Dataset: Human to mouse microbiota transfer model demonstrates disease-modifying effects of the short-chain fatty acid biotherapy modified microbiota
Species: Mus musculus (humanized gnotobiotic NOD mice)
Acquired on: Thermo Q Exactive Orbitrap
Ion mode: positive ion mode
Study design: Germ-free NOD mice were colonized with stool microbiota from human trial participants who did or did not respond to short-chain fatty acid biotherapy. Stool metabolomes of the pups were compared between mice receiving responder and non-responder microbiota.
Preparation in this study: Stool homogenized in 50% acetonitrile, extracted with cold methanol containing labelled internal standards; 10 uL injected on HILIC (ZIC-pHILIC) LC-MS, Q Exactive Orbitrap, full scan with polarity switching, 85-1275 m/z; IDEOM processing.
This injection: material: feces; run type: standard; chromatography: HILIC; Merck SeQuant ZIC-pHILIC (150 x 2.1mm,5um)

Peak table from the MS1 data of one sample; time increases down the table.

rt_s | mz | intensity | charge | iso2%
576 | 552.8125 | 1.1e5 | - | -
577 | 246.1702 | 9.2e5 | - | -
577 | 116.1074 | 1.2e5 | - | -
577 | 142.1227 | 1.0e5 | - | -
579 | 184.9205 | 2.8e5 | - | -
579 | 290.8849 | 1.8e5 | - | -
579 | 330.1815 | 1.4e5 | - | -
579 | 127.0867 | 1.3e5 | - | -
579 | 198.1856 | 1.1e5 | - | -
579 | 158.1180 | 1.1e5 | - | -
580 | 471.3503 | 2.3e5 | - | -
580 | 240.1428 | 1.4e5 | - | -
580 | 732.8033 | 1.2e5 | - | -
580 | 682.5198 | 1.0e5 | - | -
580 | 133.0650 | 1.0e5 | - | -
580 | 262.1442 | 1.0e5 | - | -
580 | 124.1121 | 9.3e4 | - | -
581 | 212.1167 | 2.7e5 | - | -
581 | 340.3288 | 2.2e5 | - | -
581 | 212.0680 | 1.7e5 | - | -
581 | 229.1816 | 1.7e5 | - | -
581 | 340.1789 | 1.6e5 | - | -
581 | 129.1024 | 1.5e5 | - | -
581 | 564.8361 | 1.2e5 | - | -
581 | 125.1075 | 1.0e5 | - | -
581 | 648.8197 | 1.0e5 | - | -
581 | 103.0866 | 9.5e4 | - | -
582 | 100.1066 | 8.4e5 | - | -
582 | 277.1799 | 2.5e5 | - | -
582 | 137.9841 | 2.1e5 | - | -
582 | 258.2066 | 1.5e5 | - | -
582 | 679.5725 | 1.1e5 | - | -
583 | 101.1092 | 5.6e5 | - | -
583 | 453.2782 | 1.5e5 | - | -
583 | 183.1023 | 1.0e5 | - | -
584 | 304.1184 | 2.5e5 | - | -
584 | 174.1128 | 1.6e5 | - | -
584 | 392.2877 | 1.5e5 | - | -
584 | 145.9858 | 1.4e5 | - | -
584 | 234.1856 | 1.2e5 | - | -
584 | 171.1055 | 9.9e4 | - | -
584 | 265.1551 | 9.4e4 | - | -
585 | 222.1128 | 4.2e5 | - | -
585 | 350.2681 | 1.4e5 | - | -
585 | 145.0974 | 1.3e5 | - | -
585 | 401.2475 | 1.0e5 | - | -
585 | 166.1079 | 9.3e4 | - | -
586 | 396.8722 | 1.0e5 | - | -
586 | 319.8955 | 1.0e5 | - | -
586 | 294.2069 | 9.2e4 | - | -
587 | 183.0656 | 1.3e5 | - | -
587 | 128.0820 | 1.1e5 | - | -
588 | 340.2041 | 1.4e5 | - | -
588 | 155.1182 | 1.2e5 | - | -
588 | 352.8763 | 9.2e4 | - | -
589 | 308.8863 | 2.6e5 | - | -
589 | 348.7739 | 1.4e5 | - | -
589 | 327.2835 | 1.4e5 | - | -
589 | 206.1547 | 1.1e5 | - | -
590 | 100.0867 | 4.1e5 | - | -
590 | 472.3758 | 1.2e5 | - | -
590 | 238.1442 | 1.2e5 | - | -
590 | 186.9124 | 9.4e4 | - | -
591 | 288.0933 | 1.9e5 | - | -
591 | 302.5657 | 1.5e5 | - | -
591 | 402.0156 | 1.4e5 | - | -
591 | 120.0481 | 9.9e4 | - | -
592 | 424.0244 | 1.3e5 | - | -
592 | 508.8468 | 1.2e5 | - | -
594 | 340.1929 | 1.5e5 | - | -
594 | 292.8766 | 1.4e5 | - | -
594 | 227.1393 | 1.1e5 | - | -
595 | 266.1421 | 7.7e5 | 1 | -
595 | 97.9914 | 6.7e5 | - | -
595 | 418.8516 | 1.0e5 | - | -
596 | 189.0197 | 5.6e5 | - | -
596 | 121.0321 | 5.1e5 | - | -
596 | 100.0872 | 2.9e5 | - | -
596 | 277.7314 | 1.5e5 | - | -
596 | 116.1072 | 1.0e5 | - | -
596 | 106.0863 | 1.0e5 | - | -
596 | 208.9390 | 1.0e5 | - | -
596 | 676.8118 | 9.6e4 | - | -
597 | 210.1968 | 2.1e5 | - | -
597 | 282.1105 | 2.0e5 | - | -
597 | 103.0390 | 1.7e5 | - | -
597 | 542.8577 | 1.4e5 | - | -
597 | 235.6893 | 3.4e5 | - | -
597 | 199.2173 | 1.9e5 | - | -
597 | 274.9357 | 1.6e5 | - | -
597 | 258.2065 | 1.2e5 | - | -
597 | 319.8955 | 1.1e5 | - | -
598 | 278.2123 | 1.6e5 | - | -
599 | 185.0424 | 1.5e5 | - | -
599 | 414.8503 | 1.0e5 | - | -
599 | 157.0976 | 9.5e4 | - | -
600 | 340.3027 | 2.7e5 | - | -
600 | 172.1701 | 1.2e5 | - | -
601 | 100.1067 | 7.6e5 | - | -
601 | 100.0984 | 4.9e5 | - | -
